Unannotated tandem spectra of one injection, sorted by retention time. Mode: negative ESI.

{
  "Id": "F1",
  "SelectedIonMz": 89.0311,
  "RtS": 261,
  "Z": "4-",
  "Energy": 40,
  "peaks": {"58.7020": 978,"61.4025": 967,"68.4869": 882,"71.0138": 910,"72.6504": 851,"95.2187": 958,"150.4457": 873,"298.4475": 999}
}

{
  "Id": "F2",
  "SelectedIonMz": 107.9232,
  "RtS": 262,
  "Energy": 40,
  "peaks": {"59.0598": 52,"99.9258": 999}
}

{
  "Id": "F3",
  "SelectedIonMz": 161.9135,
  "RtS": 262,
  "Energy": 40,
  "peaks": {"61.9881": 16,"99.9258": 12,"115.9207": 999,"144.8916": 20,"161.9137": 167}
}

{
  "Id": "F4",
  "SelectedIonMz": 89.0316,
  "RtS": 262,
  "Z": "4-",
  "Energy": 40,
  "peaks": {"50.2805": 620,"71.0140": 999,"97.0622": 734,"122.8973": 776}
}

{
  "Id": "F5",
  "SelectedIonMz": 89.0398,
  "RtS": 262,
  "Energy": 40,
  "peaks": {"55.9013": 437,"71.0142": 999,"87.0090": 662}
}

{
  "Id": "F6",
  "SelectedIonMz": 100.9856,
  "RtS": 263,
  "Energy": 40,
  "peaks": {"57.0763": 857,"73.0289": 999}
}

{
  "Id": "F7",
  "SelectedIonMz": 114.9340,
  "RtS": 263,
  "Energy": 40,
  "peaks": {"97.9313": 303,"102.2443": 13,"104.3199": 11,"114.9341": 999}
}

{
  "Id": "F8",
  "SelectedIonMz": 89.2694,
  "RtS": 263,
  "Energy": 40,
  "peaks": {"53.6135": 889,"59.5013": 999,"65.3872": 897,"72.6237": 972}
}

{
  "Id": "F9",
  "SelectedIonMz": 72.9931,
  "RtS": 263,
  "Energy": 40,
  "peaks": {"55.4811": 68,"72.9931": 999}
}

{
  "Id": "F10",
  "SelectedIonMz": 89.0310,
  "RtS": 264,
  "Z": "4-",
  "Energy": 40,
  "peaks": {"58.3854": 798,"64.1985": 747,"69.2992": 682,"71.0141": 999,"74.4940": 644,"79.3516": 751,"116.8447": 809,"250.7067": 814,"267.6148": 812}
}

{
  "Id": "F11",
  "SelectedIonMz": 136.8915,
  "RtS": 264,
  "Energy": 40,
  "peaks": {"65.0014": 35,"89.9023": 16,"93.0344": 31,"99.9256": 45,"113.0615": 22,"117.0163": 26,"136.8918": 999}
}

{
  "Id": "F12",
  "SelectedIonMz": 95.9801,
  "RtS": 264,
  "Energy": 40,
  "peaks": {"69.0093": 17,"76.9698": 27,"77.9696": 999,"79.9574": 25,"95.9806": 320}
}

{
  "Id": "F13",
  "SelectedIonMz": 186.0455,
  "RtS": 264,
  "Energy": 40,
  "peaks": {"71.0136": 28,"114.0245": 713,"186.0457": 999}
}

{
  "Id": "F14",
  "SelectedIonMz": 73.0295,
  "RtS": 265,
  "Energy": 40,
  "peaks": {"71.7345": 18,"72.9931": 285,"73.0295": 999}
}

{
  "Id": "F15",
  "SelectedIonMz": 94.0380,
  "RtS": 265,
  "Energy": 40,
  "peaks": {"66.0429": 24,"76.9700": 186,"89.6520": 15,"94.0379": 999}
}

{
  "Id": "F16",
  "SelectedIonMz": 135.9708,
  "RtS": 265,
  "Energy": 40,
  "peaks": {"80.9651": 64,"109.9420": 999,"135.9711": 481}
}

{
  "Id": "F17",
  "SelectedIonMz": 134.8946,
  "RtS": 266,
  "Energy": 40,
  "peaks": {"69.0346": 94,"87.0451": 128,"90.9640": 47,"99.9260": 63,"116.8864": 42,"134.8947": 999}
}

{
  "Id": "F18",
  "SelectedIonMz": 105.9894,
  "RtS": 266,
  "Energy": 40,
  "peaks": {"59.9963": 999,"60.9866": 42,"78.9590": 382,"95.9258": 47,"105.9894": 97}
}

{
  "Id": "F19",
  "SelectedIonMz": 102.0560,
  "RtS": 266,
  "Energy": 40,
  "peaks": {"73.0295": 538,"102.0562": 999}
}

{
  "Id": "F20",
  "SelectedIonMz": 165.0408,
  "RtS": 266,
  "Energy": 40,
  "peaks": {"67.8986": 17,"74.9907": 86,"78.9589": 26,"91.0221": 34,"91.0399": 20,"93.0012": 31,"99.0848": 21,"121.0295": 255,"128.0073": 19,"147.8928": 55,"149.0096": 999,"165.0408": 223}
}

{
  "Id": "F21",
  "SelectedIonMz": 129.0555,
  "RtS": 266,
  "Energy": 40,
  "peaks": {"51.3727": 827,"67.0190": 999,"74.7039": 951,"129.0536": 761}
}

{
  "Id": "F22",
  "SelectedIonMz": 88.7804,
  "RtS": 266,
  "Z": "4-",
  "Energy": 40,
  "peaks": {"50.6767": 999,"71.0139": 986,"90.4623": 801,"139.8144": 847,"147.7886": 871}
}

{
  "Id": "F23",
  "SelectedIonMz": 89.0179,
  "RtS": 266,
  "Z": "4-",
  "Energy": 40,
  "peaks": {"71.0137": 999,"85.4584": 743,"130.0455": 752,"131.3092": 666,"157.4578": 762,"167.8112": 704,"231.4099": 687}
}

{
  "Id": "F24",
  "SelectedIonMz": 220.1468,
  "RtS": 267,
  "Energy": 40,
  "peaks": {"55.0362": 12,"55.0468": 12,"85.9928": 9,"144.0443": 12,"148.0530": 73,"161.1326": 12,"205.1235": 281,"220.1471": 999}
}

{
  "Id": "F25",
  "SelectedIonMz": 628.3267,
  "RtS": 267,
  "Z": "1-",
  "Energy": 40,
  "peaks": {"87.4495": 845,"144.0568": 999,"221.7735": 956}
}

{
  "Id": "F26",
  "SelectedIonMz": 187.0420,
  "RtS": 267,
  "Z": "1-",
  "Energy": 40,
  "peaks": {"61.3332": 67,"72.2092": 67,"84.5430": 62,"107.0499": 122,"115.0207": 543,"124.4119": 76,"168.3573": 83,"187.0420": 999}
}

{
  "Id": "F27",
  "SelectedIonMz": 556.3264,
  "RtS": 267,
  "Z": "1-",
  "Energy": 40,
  "peaks": {"78.9591": 990,"96.9688": 120,"105.0097": 109,"120.9695": 127,"125.0006": 283,"141.1191": 111,"152.9964": 640,"180.0192": 295,"255.2333": 999,"409.2346": 657,"435.2522": 306,"451.3530": 108}
}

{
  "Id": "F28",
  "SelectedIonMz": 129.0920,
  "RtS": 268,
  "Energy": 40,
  "peaks": {"69.4102": 155,"72.8086": 189,"113.2249": 182,"129.0921": 999}
}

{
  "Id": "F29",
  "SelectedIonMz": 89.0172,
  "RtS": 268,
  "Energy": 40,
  "peaks": {"58.5635": 868,"71.0139": 999,"71.2444": 715,"78.6602": 758}
}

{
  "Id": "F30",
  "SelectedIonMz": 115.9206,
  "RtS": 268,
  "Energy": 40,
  "peaks": {"72.0452": 89,"74.0247": 978,"99.9258": 418,"115.9207": 999}
}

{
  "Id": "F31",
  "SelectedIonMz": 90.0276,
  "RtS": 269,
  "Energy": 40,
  "peaks": {"65.0669": 46,"90.0278": 999}
}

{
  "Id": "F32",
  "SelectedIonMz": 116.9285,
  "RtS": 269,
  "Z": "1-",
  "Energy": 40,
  "peaks": {"52.9015": 23,"54.8069": 21,"62.8518": 22,"100.9259": 999}
}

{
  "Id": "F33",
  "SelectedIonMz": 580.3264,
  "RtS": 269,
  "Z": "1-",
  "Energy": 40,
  "peaks": {"78.9591": 972,"84.8805": 307,"105.9336": 376,"152.9958": 764,"229.0886": 459,"245.1258": 388,"279.2336": 909,"332.8708": 349,"433.2356": 999}
}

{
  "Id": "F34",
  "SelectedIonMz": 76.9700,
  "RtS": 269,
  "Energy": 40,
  "peaks": {"59.9672": 29,"59.9851": 7,"76.9700": 999}
}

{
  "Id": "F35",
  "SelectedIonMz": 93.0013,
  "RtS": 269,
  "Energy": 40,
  "peaks": {"65.0396": 999,"74.9907": 560,"76.9877": 325}
}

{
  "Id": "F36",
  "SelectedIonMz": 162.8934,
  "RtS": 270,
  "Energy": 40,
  "peaks": {"89.0427": 18,"116.9208": 213,"119.0502": 26,"133.0653": 50,"145.8906": 55,"147.0816": 45,"162.8936": 999}
}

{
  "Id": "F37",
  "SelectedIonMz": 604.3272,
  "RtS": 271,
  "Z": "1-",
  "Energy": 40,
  "peaks": {"78.9591": 999,"106.0045": 511,"134.8347": 509,"165.1558": 524,"230.2502": 483,"304.2641": 517,"342.2390": 474,"381.1343": 536,"424.3340": 490}
}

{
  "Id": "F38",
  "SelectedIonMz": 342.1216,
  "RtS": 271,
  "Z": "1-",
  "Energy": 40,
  "peaks": {"54.8718": 80,"59.3455": 91,"61.9883": 999,"62.7073": 83,"74.7914": 96,"88.5382": 86,"104.4988": 78,"114.0698": 85,"142.3947": 79,"157.0307": 83,"241.4263": 86}
}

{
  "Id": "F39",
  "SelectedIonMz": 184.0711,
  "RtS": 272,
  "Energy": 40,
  "peaks": {"72.9479": 79,"77.9403": 94,"140.0815": 999,"156.9366": 250,"158.8944": 110,"184.0713": 773}
}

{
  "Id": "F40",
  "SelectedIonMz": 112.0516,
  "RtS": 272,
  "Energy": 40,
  "peaks": {"56.8194": 16,"63.4489": 16,"64.4193": 16,"112.0517": 999}
}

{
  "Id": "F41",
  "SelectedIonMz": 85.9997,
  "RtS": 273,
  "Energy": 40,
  "peaks": {"77.3042": 21,"80.2742": 21,"85.9996": 999}
}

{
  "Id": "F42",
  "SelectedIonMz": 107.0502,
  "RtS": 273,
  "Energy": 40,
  "peaks": {"70.3288": 52,"92.4175": 50,"97.9312": 60,"107.0502": 999}
}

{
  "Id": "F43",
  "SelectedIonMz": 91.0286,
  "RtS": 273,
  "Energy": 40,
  "peaks": {"59.0137": 724,"59.9671": 72,"71.0137": 32,"74.9908": 999,"75.8855": 25,"91.0288": 124}
}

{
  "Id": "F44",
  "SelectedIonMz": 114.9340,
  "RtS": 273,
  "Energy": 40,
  "peaks": {"56.9964": 12,"97.9313": 312,"110.8546": 13,"114.9341": 999}
}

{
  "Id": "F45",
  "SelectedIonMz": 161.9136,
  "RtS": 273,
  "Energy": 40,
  "peaks": {"61.9883": 13,"99.9260": 12,"115.9207": 999,"144.8916": 15,"161.9138": 169}
}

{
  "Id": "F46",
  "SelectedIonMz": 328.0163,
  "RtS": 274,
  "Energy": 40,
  "peaks": {"65.3623": 26,"71.4742": 27,"78.4181": 30,"95.5066": 27,"99.9261": 35,"100.3424": 32,"116.9286": 999,"169.2795": 28}
}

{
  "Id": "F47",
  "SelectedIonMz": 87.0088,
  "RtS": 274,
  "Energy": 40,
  "peaks": {"55.0187": 535,"87.0088": 999}
}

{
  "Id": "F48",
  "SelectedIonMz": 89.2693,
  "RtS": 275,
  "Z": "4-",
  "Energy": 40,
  "peaks": {"153.9159": 851,"183.6795": 999,"228.5267": 918,"304.2621": 914,"354.8402": 813}
}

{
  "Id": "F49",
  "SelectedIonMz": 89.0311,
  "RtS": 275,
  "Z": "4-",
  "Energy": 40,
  "peaks": {"53.1451": 517,"61.6876": 438,"67.7078": 438,"71.0137": 999,"73.4541": 588,"83.1615": 451,"94.1310": 468,"123.4533": 588}
}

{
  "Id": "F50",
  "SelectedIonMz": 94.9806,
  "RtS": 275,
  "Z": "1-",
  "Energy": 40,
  "peaks": {"62.4150": 16,"76.7547": 19,"77.9696": 999,"79.8358": 16,"79.9576": 24,"83.9090": 16}
}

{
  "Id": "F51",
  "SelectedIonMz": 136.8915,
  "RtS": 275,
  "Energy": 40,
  "peaks": {"65.0013": 48,"93.0341": 33,"94.0295": 23,"99.9253": 53,"117.0163": 27,"136.8917": 999}
}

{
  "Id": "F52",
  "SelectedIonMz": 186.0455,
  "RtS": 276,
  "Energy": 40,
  "peaks": {"50.9334": 15,"114.0244": 555,"125.0970": 23,"186.0457": 999}
}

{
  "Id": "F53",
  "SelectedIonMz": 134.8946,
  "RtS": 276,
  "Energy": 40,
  "peaks": {"53.9889": 87,"55.0186": 163,"69.0346": 130,"77.9749": 85,"87.0451": 337,"100.8683": 93,"134.8947": 999}
}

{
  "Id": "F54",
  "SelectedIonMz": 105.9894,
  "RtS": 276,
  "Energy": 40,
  "peaks": {"59.9963": 999,"63.9775": 38,"78.9591": 349,"105.9894": 95}
}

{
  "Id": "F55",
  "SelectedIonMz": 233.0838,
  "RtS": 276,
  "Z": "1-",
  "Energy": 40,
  "peaks": {"89.0245": 314,"97.9311": 33,"98.9392": 240,"113.0418": 72,"113.9263": 273,"114.9339": 14,"115.0207": 200,"161.0624": 69,"196.9758": 82,"204.1167": 17,"214.9156": 11,"233.0841": 999}
}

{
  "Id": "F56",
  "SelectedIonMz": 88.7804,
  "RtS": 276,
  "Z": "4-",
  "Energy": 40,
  "peaks": {"63.9989": 568,"71.0139": 999,"138.5027": 593,"150.8928": 602,"158.4836": 599,"167.3874": 591,"304.7817": 602,"340.9865": 624}
}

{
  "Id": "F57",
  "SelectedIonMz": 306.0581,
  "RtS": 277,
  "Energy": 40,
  "peaks": {"59.7632": 34,"61.4921": 34,"61.9883": 999,"62.5668": 35,"90.1500": 35,"116.9284": 151,"122.7772": 35,"156.1288": 40}
}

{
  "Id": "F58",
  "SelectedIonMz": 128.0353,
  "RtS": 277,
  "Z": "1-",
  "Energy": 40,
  "peaks": {"51.2807": 52,"58.3353": 48,"66.0789": 50,"71.0356": 44,"75.4136": 63,"86.2048": 44,"128.0353": 999}
}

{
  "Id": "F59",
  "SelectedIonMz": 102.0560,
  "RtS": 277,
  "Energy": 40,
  "peaks": {"73.0294": 999,"74.9907": 223,"102.0560": 924}
}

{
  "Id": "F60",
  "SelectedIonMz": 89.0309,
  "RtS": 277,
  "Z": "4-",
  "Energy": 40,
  "peaks": {"59.9516": 870,"60.4885": 840,"82.6838": 844,"156.9233": 909,"228.2106": 999}
}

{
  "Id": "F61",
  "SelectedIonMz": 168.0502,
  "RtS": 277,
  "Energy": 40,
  "peaks": {"79.9570": 32,"81.9531": 624,"81.9612": 89,"82.9607": 35,"124.0759": 26,"153.0066": 233,"168.0494": 999}
}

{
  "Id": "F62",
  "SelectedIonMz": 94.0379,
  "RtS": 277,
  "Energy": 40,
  "peaks": {"66.0346": 19,"76.9701": 174,"83.0485": 16,"94.0379": 999}
}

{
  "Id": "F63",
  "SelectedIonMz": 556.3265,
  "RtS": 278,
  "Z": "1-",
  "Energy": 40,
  "peaks": {"53.0250": 167,"78.9589": 831,"108.1470": 160,"125.0005": 309,"152.9959": 726,"180.0193": 260,"222.1686": 180,"255.2336": 999,"304.2586": 189,"384.4497": 159,"385.4490": 173,"409.2401": 745,"435.2563": 237,"519.6099": 201}
}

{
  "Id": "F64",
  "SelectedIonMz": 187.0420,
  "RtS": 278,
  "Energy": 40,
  "peaks": {"71.0139": 39,"107.0502": 15,"115.0208": 750,"125.0969": 8,"143.0512": 9,"143.0714": 11,"187.0420": 999}
}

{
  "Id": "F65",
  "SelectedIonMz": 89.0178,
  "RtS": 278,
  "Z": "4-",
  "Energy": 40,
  "peaks": {"62.2934": 813,"138.1626": 999,"145.7744": 994}
}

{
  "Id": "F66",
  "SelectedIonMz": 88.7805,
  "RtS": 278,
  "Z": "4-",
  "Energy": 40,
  "peaks": {"66.5441": 584,"67.4864": 568,"118.5056": 567,"191.3914": 599,"194.2629": 650,"194.7846": 646,"223.0263": 641,"230.6429": 999,"301.9696": 621}
}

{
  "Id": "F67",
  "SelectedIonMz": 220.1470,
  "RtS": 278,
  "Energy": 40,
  "peaks": {"55.0363": 16,"55.0389": 8,"55.0444": 17,"55.0470": 16,"68.0503": 8,"86.8676": 8,"148.0531": 64,"205.1236": 292,"220.1475": 999}
}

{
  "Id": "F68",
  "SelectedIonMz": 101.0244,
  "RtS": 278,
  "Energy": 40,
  "peaks": {"59.0137": 999,"101.0242": 973}
}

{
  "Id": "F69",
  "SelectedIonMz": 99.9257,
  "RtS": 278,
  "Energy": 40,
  "peaks": {"51.6282": 28,"56.5186": 27,"60.5529": 28,"73.9939": 30,"99.9258": 999}
}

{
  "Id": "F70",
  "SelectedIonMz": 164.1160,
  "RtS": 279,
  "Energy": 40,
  "peaks": {"71.1049": 18,"106.0288": 98,"117.9191": 79,"121.0519": 72,"147.0321": 45,"147.0446": 22,"147.8924": 23,"149.0343": 92,"164.1163": 999}
}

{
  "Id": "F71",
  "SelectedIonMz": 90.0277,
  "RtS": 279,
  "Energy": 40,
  "peaks": {"90.0095": 169,"90.0277": 999}
}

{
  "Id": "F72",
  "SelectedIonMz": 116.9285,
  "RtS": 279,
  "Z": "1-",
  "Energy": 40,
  "peaks": {"51.6741": 24,"55.8098": 22,"92.0875": 27,"100.9258": 999}
}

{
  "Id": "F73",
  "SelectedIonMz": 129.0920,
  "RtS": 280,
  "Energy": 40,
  "peaks": {"71.6775": 229,"76.3843": 262,"88.7739": 217,"114.3634": 206,"129.0920": 999}
}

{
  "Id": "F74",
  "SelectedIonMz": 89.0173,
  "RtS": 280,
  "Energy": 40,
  "peaks": {"87.0088": 999}
}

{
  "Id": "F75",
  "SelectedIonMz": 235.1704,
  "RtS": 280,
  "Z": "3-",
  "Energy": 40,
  "peaks": {"75.0087": 96,"84.9388": 21,"85.0295": 63,"99.9256": 40,"100.9336": 999,"101.9336": 35,"113.0241": 32,"115.9207": 487,"116.9286": 23,"168.9599": 97,"190.8491": 26,"198.9707": 335,"199.9720": 20,"220.1469": 157}
}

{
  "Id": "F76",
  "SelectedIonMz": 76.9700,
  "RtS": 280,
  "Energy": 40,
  "peaks": {"59.9672": 28,"59.9851": 10,"76.9700": 999}
}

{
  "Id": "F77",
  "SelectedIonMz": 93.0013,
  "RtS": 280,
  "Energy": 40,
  "peaks": {"65.0395": 999,"74.9907": 471,"93.0017": 190}
}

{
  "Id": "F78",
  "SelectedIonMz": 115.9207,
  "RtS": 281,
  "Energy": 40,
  "peaks": {"72.0454": 89,"74.0248": 538,"94.9006": 32,"99.9259": 501,"115.9207": 999}
}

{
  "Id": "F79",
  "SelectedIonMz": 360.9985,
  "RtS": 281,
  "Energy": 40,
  "peaks": {"86.0639": 40,"99.9256": 172,"116.9286": 999,"200.8590": 300,"201.8590": 50,"356.1577": 43}
}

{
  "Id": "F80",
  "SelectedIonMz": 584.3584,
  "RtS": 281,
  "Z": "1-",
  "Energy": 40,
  "peaks": {"67.0263": 595,"78.9593": 948,"143.1168": 621,"152.9955": 767,"227.8826": 632,"267.1181": 653,"283.2638": 999,"304.2662": 739,"306.0616": 738,"308.7677": 709,"339.9868": 587,"505.7679": 717}
}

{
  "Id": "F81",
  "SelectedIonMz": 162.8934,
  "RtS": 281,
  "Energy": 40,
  "peaks": {"73.0295": 24,"89.0428": 16,"116.9207": 180,"119.0503": 24,"133.0659": 69,"145.8907": 66,"147.0816": 32,"162.8936": 999}
}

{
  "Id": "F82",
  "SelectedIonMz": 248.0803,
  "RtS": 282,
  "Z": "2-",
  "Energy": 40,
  "peaks": {"51.6317": 35,"68.9245": 34,"69.4524": 38,"79.9572": 105,"100.8990": 38,"167.2354": 54,"176.9942": 67,"184.0018": 769,"184.5043": 124,"191.0099": 62,"219.6781": 37,"244.3003": 42,"248.0804": 999}
}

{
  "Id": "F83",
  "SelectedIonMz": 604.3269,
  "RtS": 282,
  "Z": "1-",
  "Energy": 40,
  "peaks": {"67.9737": 724,"148.1307": 807,"164.9287": 714,"547.5171": 999}
}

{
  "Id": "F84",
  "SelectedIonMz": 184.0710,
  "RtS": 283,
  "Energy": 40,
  "peaks": {"61.9972": 102,"85.9853": 89,"140.0710": 155,"140.0815": 999,"156.9363": 262,"184.0712": 791}
}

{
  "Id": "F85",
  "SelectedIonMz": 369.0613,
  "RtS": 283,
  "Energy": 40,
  "peaks": {"66.9240": 49,"69.8794": 51,"79.9574": 91,"94.9809": 94,"116.9286": 56,"124.9913": 999,"126.9299": 142,"200.7718": 63,"256.9562": 310,"317.1556": 48}
}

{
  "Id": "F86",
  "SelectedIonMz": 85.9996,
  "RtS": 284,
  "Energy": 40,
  "peaks": {"50.4460": 23,"61.1511": 23,"70.1115": 22,"85.9996": 999}
}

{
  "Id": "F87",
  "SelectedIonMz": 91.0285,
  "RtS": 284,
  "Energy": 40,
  "peaks": {"59.0137": 158,"59.9670": 51,"74.9907": 999,"75.9622": 13,"89.0244": 14,"91.0286": 115}
}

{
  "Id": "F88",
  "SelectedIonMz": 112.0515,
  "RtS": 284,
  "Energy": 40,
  "peaks": {"94.0946": 39,"99.9740": 49,"103.8995": 44,"112.0516": 999}
}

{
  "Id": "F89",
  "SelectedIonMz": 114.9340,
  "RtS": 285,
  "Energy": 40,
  "peaks": {"51.9089": 14,"97.9314": 307,"114.9341": 999}
}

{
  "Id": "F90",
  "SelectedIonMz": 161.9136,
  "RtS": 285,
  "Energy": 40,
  "peaks": {"61.9882": 17,"99.9258": 14,"115.9207": 999,"144.8915": 13,"161.9137": 167}
}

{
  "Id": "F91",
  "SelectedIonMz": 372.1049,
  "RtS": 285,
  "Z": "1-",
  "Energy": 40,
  "peaks": {"94.1094": 47,"104.9172": 44,"128.0353": 999,"129.9828": 47,"164.8421": 43,"188.9929": 42,"218.8281": 43}
}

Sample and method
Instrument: Thermo Q Exactive HF-X Orbitrap
Run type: pooled QC
Method: negative ion data-dependent MS/MS
Sample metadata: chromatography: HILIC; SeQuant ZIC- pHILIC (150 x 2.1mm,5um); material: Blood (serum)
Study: Aromatic Microbial Metabolite Hippuric Acid Potentiates Pro-Inflammatory Responses in Macrophages through TLR-MyD88 Signaling and Lipid Remodeling - Non-targeted metabolomics of C57BL/6 mice infected with Escherichia coli
